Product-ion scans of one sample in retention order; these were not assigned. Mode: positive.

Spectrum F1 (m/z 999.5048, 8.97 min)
997.747 / 5
778.518 / 7
686.438 / 9
685.431 / 20
480.959 / 5
446.307 / 5
345.194 / 6
339.110 / 5
338.109 / 23
337.101 / 100
321.022 / 5
291.240 / 5
281.100 / 5
272.202 / 6

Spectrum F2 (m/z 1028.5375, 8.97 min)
687.451 / 9
686.402 / 6
685.433 / 15
575.378 / 7
546.306 / 6
399.157 / 6
375.044 / 6
366.133 / 30
365.132 / 100
363.139 / 7
302.832 / 6
243.105 / 7
217.078 / 6
98.922 / 7

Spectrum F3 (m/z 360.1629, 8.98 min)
165.079 / 4
164.076 / 11
163.073 / 100
105.032 / 27

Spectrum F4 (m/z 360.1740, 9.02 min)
342.295 / 2
323.213 / 2
295.193 / 2
215.128 / 2
165.076 / 3
164.078 / 10
163.074 / 100
107.967 / 3
106.035 / 7
105.032 / 32

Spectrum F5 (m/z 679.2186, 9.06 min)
664.451 / 4
663.454 / 7
495.277 / 2
482.413 / 2
439.199 / 3
439.150 / 2
383.138 / 4
367.137 / 4
366.137 / 24
365.133 / 100
339.110 / 3
338.105 / 11
337.102 / 53
247.168 / 2

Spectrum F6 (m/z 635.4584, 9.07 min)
630.455 / 34
629.954 / 41
627.974 / 54
627.476 / 100
626.977 / 28
386.798 / 29
381.114 / 39
365.140 / 37
337.103 / 49
328.273 / 42
269.726 / 33
199.142 / 29
175.128 / 35
115.111 / 46

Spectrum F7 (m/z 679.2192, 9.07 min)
664.455 / 4
663.455 / 4
495.265 / 2
439.214 / 3
407.169 / 2
383.139 / 3
367.137 / 3
366.137 / 28
365.134 / 100
365.059 / 2
339.105 / 4
338.106 / 17
337.102 / 54
327.080 / 3

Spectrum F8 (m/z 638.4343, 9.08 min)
636.489 / 33
635.987 / 81
635.549 / 11
635.486 / 100
629.450 / 15
628.464 / 11
627.978 / 15
627.479 / 24
626.972 / 39
621.418 / 12
365.134 / 12
173.151 / 28
117.088 / 14
115.109 / 19

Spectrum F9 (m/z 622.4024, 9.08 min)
606.487 / 52
578.358 / 57
471.847 / 52
423.361 / 72
404.810 / 65
365.144 / 92
359.259 / 72
337.097 / 100
297.133 / 60
250.212 / 63
223.089 / 50
185.150 / 50
175.128 / 52
175.094 / 52

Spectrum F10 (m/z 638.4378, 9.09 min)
636.486 / 36
635.989 / 100
635.487 / 99
629.453 / 9
627.975 / 12
627.475 / 15
626.963 / 13
445.321 / 10
411.355 / 8
365.129 / 9
337.101 / 8
173.150 / 16
117.089 / 16
115.110 / 17

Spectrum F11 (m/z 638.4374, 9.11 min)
636.487 / 48
635.990 / 85
635.488 / 100
629.956 / 10
627.983 / 14
627.472 / 16
626.971 / 23
330.239 / 9
289.230 / 8
243.171 / 8
231.193 / 7
173.151 / 17
117.090 / 11
115.111 / 18

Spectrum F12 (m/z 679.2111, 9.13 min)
664.451 / 2
663.444 / 3
367.141 / 3
366.139 / 13
365.134 / 100
339.118 / 4
338.103 / 9
337.103 / 57
283.124 / 2
91.053 / 2

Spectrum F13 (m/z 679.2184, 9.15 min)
677.516 / 3
640.459 / 3
367.132 / 5
366.137 / 28
365.133 / 100
339.111 / 3
338.103 / 11
337.103 / 51
328.075 / 3
283.259 / 3
251.046 / 2

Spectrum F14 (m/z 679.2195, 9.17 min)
677.547 / 2
677.487 / 2
485.334 / 2
439.199 / 4
383.140 / 2
368.146 / 2
367.136 / 4
366.137 / 29
365.134 / 100
339.111 / 2
338.103 / 10
337.102 / 45

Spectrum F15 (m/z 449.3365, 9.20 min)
447.299 / 50
406.752 / 44
405.352 / 40
401.337 / 40
365.132 / 100
311.276 / 44
243.960 / 42
215.125 / 46
195.122 / 52
192.940 / 71
142.998 / 40
136.115 / 40
133.085 / 42
123.942 / 42

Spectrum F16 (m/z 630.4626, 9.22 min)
628.456 / 11
614.475 / 15
613.462 / 41
613.350 / 12
488.330 / 14
487.320 / 13
469.315 / 15
428.981 / 11
365.133 / 12
343.173 / 20
342.270 / 25
341.267 / 100
256.197 / 13
160.142 / 12

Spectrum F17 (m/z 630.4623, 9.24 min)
614.463 / 25
613.466 / 44
487.318 / 23
469.309 / 10
413.815 / 8
343.168 / 10
342.270 / 44
341.266 / 100
327.250 / 11
274.214 / 10
255.193 / 17
215.126 / 22
129.053 / 13
101.056 / 11

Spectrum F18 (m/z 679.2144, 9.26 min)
367.138 / 6
366.136 / 29
365.134 / 100
338.105 / 18
337.104 / 53
283.263 / 2
233.167 / 3

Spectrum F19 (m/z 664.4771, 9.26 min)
662.814 / 47
658.001 / 47
656.997 / 45
656.504 / 100
655.995 / 45
529.884 / 47
353.221 / 47
337.091 / 59
318.108 / 43
311.301 / 43
301.222 / 49
247.165 / 43
149.130 / 53
123.944 / 53

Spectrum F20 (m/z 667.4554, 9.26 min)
665.512 / 64
665.010 / 64
664.811 / 27
664.507 / 100
656.999 / 26
656.504 / 21
656.000 / 18
365.138 / 24
355.092 / 18
269.718 / 19
261.109 / 23
193.164 / 17
173.151 / 41
117.089 / 18

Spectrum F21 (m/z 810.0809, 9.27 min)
807.505 / 59
802.768 / 52
802.098 / 50
635.477 / 59
581.834 / 48
505.365 / 48
405.304 / 54
365.137 / 52
284.264 / 50
283.259 / 100
233.172 / 59
175.142 / 48
173.156 / 78
117.089 / 46

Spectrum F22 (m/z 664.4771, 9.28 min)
662.443 / 44
662.172 / 52
661.527 / 44
658.473 / 63
656.998 / 48
656.005 / 72
495.266 / 42
482.945 / 37
439.333 / 37
366.155 / 38
365.133 / 94
269.719 / 39
239.837 / 41
173.152 / 100

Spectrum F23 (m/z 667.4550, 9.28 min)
665.512 / 42
665.012 / 59
664.510 / 100
663.994 / 9
659.491 / 11
658.469 / 13
656.496 / 14
655.989 / 15
365.140 / 15
337.093 / 10
231.201 / 9
174.158 / 13
173.153 / 23
115.107 / 12

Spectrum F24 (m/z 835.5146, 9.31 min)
832.601 / 66
831.552 / 42
710.406 / 37
709.405 / 100
509.317 / 37
495.297 / 35
433.324 / 37
365.138 / 40
343.278 / 35
338.125 / 39
337.100 / 58
313.916 / 47
310.277 / 68
232.183 / 44

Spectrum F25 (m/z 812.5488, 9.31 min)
810.619 / 49
810.111 / 100
809.615 / 96
422.336 / 21
366.138 / 14
365.133 / 21
337.101 / 17
333.132 / 14
283.267 / 17
232.198 / 15
185.136 / 15
173.153 / 28
117.088 / 31
115.107 / 17

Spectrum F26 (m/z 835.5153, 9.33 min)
832.597 / 53
831.598 / 88
709.409 / 100
688.419 / 62
589.340 / 40
563.344 / 48
519.764 / 38
509.302 / 40
495.292 / 57
439.975 / 42
341.267 / 40
291.203 / 43
273.187 / 37
165.127 / 42

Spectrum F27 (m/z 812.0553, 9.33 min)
810.117 / 97
809.612 / 100
809.096 / 11
808.676 / 16
801.111 / 13
500.346 / 9
499.344 / 12
365.138 / 12
337.105 / 12
283.262 / 17
173.151 / 14
123.117 / 11
117.090 / 18
115.108 / 16

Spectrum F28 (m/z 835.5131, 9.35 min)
832.623 / 100
831.598 / 46
710.419 / 51
709.414 / 56
583.267 / 48
510.342 / 38
495.293 / 40
484.668 / 38
365.133 / 54
338.108 / 38
281.140 / 40
277.925 / 38
272.192 / 40
141.112 / 37

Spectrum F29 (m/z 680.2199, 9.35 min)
678.559 / 3
677.462 / 2
663.477 / 2
643.432 / 2
383.137 / 2
367.140 / 8
366.136 / 32
365.133 / 100
339.109 / 4
338.104 / 17
337.102 / 64
244.114 / 2
227.205 / 3
173.149 / 3

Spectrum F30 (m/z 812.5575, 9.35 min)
810.620 / 53
810.177 / 14
810.112 / 100
809.691 / 11
809.616 / 68
499.345 / 11
447.728 / 14
365.132 / 10
337.098 / 15
283.257 / 19
233.167 / 14
173.153 / 17
117.089 / 15
115.112 / 21

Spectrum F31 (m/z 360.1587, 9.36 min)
205.077 / 2
165.077 / 3
164.076 / 11
163.074 / 100
107.968 / 3
106.036 / 6
105.032 / 27

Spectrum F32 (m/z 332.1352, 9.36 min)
267.158 / 4
257.913 / 5
210.130 / 5
177.960 / 6
151.065 / 5
150.059 / 15
149.057 / 100
145.952 / 5
106.038 / 5
105.031 / 34

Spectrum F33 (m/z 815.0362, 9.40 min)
813.097 / 63
812.594 / 84
812.277 / 10
812.091 / 100
811.616 / 12
811.108 / 16
395.309 / 10
366.150 / 11
365.139 / 10
362.153 / 12
311.210 / 10
308.232 / 9
290.240 / 13
171.092 / 10

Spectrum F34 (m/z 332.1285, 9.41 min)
295.188 / 6
233.220 / 5
150.060 / 14
149.058 / 100
116.123 / 5
106.037 / 3
105.032 / 26

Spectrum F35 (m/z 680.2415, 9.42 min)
367.139 / 2
366.138 / 23
365.134 / 100
339.113 / 2
338.107 / 8
337.103 / 47

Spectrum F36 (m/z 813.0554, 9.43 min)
811.118 / 49
810.622 / 86
810.259 / 11
810.113 / 100
809.616 / 85
657.538 / 12
427.316 / 13
337.104 / 11
256.163 / 11
233.179 / 28
231.195 / 16
174.159 / 11
173.152 / 47
115.111 / 35

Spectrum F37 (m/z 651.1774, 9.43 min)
649.468 / 12
643.835 / 4
365.133 / 7
361.225 / 6
344.890 / 4
339.113 / 10
338.106 / 31
337.187 / 8
337.103 / 100
309.272 / 4
294.934 / 4
255.228 / 4
233.157 / 4
175.129 / 4

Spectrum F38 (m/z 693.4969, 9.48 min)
685.508 / 58
685.006 / 98
627.464 / 46
584.096 / 47
414.827 / 41
381.104 / 58
365.134 / 88
337.105 / 76
307.249 / 41
291.214 / 42
173.153 / 100
141.117 / 51
135.004 / 41
115.112 / 41

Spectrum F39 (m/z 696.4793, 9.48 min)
694.534 / 53
694.217 / 12
694.032 / 86
693.532 / 100
685.519 / 26
430.283 / 10
381.111 / 19
365.139 / 11
337.107 / 14
220.858 / 11
217.081 / 9
173.151 / 28
121.101 / 10
115.108 / 18

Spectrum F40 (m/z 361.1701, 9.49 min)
236.924 / 2
166.910 / 2
165.083 / 2
164.076 / 11
163.074 / 100
151.103 / 2
136.048 / 2
107.965 / 5
106.036 / 6
105.032 / 48

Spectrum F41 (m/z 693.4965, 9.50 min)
691.874 / 26
686.021 / 23
685.522 / 35
685.030 / 58
365.132 / 26
309.266 / 22
255.229 / 40
233.171 / 23
231.192 / 23
173.152 / 100
129.983 / 22
117.092 / 51
116.118 / 20
115.111 / 40

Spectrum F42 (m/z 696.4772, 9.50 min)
694.535 / 37
694.270 / 8
694.028 / 100
693.531 / 94
685.509 / 9
685.014 / 9
381.112 / 8
347.298 / 10
337.105 / 12
311.214 / 9
255.232 / 8
231.193 / 10
173.152 / 22
115.109 / 14

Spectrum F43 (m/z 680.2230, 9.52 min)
367.141 / 4
366.137 / 20
365.134 / 100
339.111 / 3
338.106 / 9
337.102 / 49

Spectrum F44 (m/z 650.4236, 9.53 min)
353.090 / 4
338.105 / 24
337.103 / 100
333.132 / 3
312.297 / 5
311.289 / 11
295.197 / 3
283.265 / 4
273.259 / 3
227.023 / 4
226.954 / 3
177.092 / 7
129.985 / 4
112.086 / 3

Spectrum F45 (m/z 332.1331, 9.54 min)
313.268 / 4
258.216 / 5
249.154 / 4
151.064 / 4
150.061 / 12
149.057 / 100
106.044 / 4
105.032 / 18
98.919 / 4

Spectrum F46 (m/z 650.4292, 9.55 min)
648.577 / 5
383.263 / 3
359.225 / 3
339.109 / 3
338.106 / 25
337.102 / 100
313.138 / 3
311.294 / 5
279.185 / 3
277.178 / 4
255.227 / 5
242.935 / 3
226.951 / 3
177.088 / 12

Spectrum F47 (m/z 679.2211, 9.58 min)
677.478 / 3
383.137 / 4
377.198 / 4
367.141 / 4
366.137 / 29
365.133 / 100
340.113 / 2
339.105 / 3
338.311 / 2
338.106 / 11
337.308 / 4
337.101 / 46
283.261 / 3
177.090 / 11

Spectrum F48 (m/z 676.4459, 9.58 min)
674.534 / 3
509.898 / 2
366.136 / 17
365.134 / 100
338.315 / 3
338.106 / 6
337.309 / 5
337.101 / 56
310.284 / 3
247.834 / 2
177.087 / 3
173.148 / 4
170.105 / 2
105.032 / 4

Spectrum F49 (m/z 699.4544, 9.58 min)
697.513 / 20
697.402 / 6
697.011 / 65
696.602 / 6
696.509 / 100
696.006 / 81
689.002 / 5
665.735 / 5
365.133 / 11
214.153 / 7
177.094 / 5
173.150 / 8
117.089 / 8
115.108 / 5

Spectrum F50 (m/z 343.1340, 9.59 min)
341.260 / 6
341.213 / 4
310.197 / 3
307.064 / 4
273.134 / 4
177.109 / 3
175.958 / 3
165.076 / 7
164.078 / 12
163.073 / 100
163.021 / 3
107.966 / 5
106.034 / 7
105.031 / 25

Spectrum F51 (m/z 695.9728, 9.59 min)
694.033 / 100
693.529 / 72
693.018 / 4
687.993 / 4
686.023 / 7
685.514 / 8
685.012 / 5
487.328 / 5
365.133 / 5
255.226 / 5
231.195 / 5
173.152 / 19
117.090 / 9
115.109 / 9

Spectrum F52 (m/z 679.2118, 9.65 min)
676.516 / 2
367.142 / 4
366.137 / 20
365.133 / 100
338.105 / 12
337.103 / 47

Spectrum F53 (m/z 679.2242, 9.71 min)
367.137 / 4
366.138 / 22
365.133 / 100
340.106 / 2
339.112 / 2
338.104 / 10
337.102 / 45
309.272 / 2
117.089 / 3

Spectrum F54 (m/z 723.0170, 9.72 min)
721.321 / 100
721.238 / 38
720.635 / 26
719.818 / 20
716.520 / 19
714.015 / 22
381.105 / 30
337.101 / 26
284.265 / 35
283.262 / 43
231.196 / 24
174.153 / 23
173.150 / 39
115.110 / 23

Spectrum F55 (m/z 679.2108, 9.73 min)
439.202 / 2
367.141 / 2
366.137 / 21
365.133 / 100
338.106 / 11
337.102 / 47
308.264 / 2

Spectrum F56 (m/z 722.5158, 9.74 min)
720.644 / 51
720.541 / 62
714.538 / 39
714.042 / 83
381.112 / 47
337.101 / 41
284.266 / 42
283.261 / 100
260.929 / 37
231.193 / 48
175.133 / 42
174.162 / 54
173.152 / 62
115.110 / 41

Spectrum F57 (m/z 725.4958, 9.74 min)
723.556 / 56
723.052 / 100
722.657 / 9
722.549 / 85
722.425 / 8
714.538 / 18
338.105 / 8
337.103 / 16
328.251 / 7
283.261 / 8
231.193 / 14
175.132 / 9
173.152 / 27
115.110 / 9

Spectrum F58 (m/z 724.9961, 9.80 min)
723.219 / 4
723.056 / 100
722.634 / 4
722.553 / 84
721.862 / 4
721.308 / 5
714.542 / 8
714.044 / 5
427.306 / 4
381.109 / 5
337.107 / 8
233.176 / 6
173.151 / 10
115.111 / 6

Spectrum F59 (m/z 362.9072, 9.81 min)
361.203 / 7
319.287 / 8
244.105 / 10
243.093 / 12
226.952 / 17
164.077 / 36
163.073 / 100
158.960 / 27
123.040 / 8
106.035 / 9
105.031 / 34

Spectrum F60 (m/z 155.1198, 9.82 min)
127.105 / 52
126.101 / 100
112.087 / 100

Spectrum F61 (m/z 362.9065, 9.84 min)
243.095 / 15
226.947 / 14
223.118 / 7
217.078 / 8
165.087 / 8
164.077 / 60
163.073 / 100
158.962 / 26
106.038 / 16
105.032 / 38

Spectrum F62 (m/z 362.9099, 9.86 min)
248.918 / 10
244.108 / 14
236.924 / 11
226.947 / 17
165.074 / 19
164.077 / 47
163.073 / 100
162.958 / 10
158.962 / 31
132.011 / 10
107.965 / 17
106.034 / 19
105.034 / 57
90.974 / 10

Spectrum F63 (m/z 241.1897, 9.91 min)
218.069 / 55
216.949 / 52
214.920 / 55
211.927 / 50
206.052 / 48
201.973 / 61
195.045 / 43
189.933 / 59
183.964 / 41
163.069 / 100
143.996 / 45
130.971 / 43
124.117 / 54
123.114 / 71

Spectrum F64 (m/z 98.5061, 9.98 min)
96.957 / 32
95.951 / 21
90.006 / 100

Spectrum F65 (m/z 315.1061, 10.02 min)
293.028 / 7
285.004 / 6
280.818 / 6
273.842 / 6
227.957 / 7
177.086 / 7
156.879 / 7
150.055 / 15
149.052 / 100
143.087 / 6
135.111 / 6
124.111 / 6
105.045 / 7
105.027 / 41

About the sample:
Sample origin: Homo sapiens
Acquired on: maXis
Material: skin swab
Project: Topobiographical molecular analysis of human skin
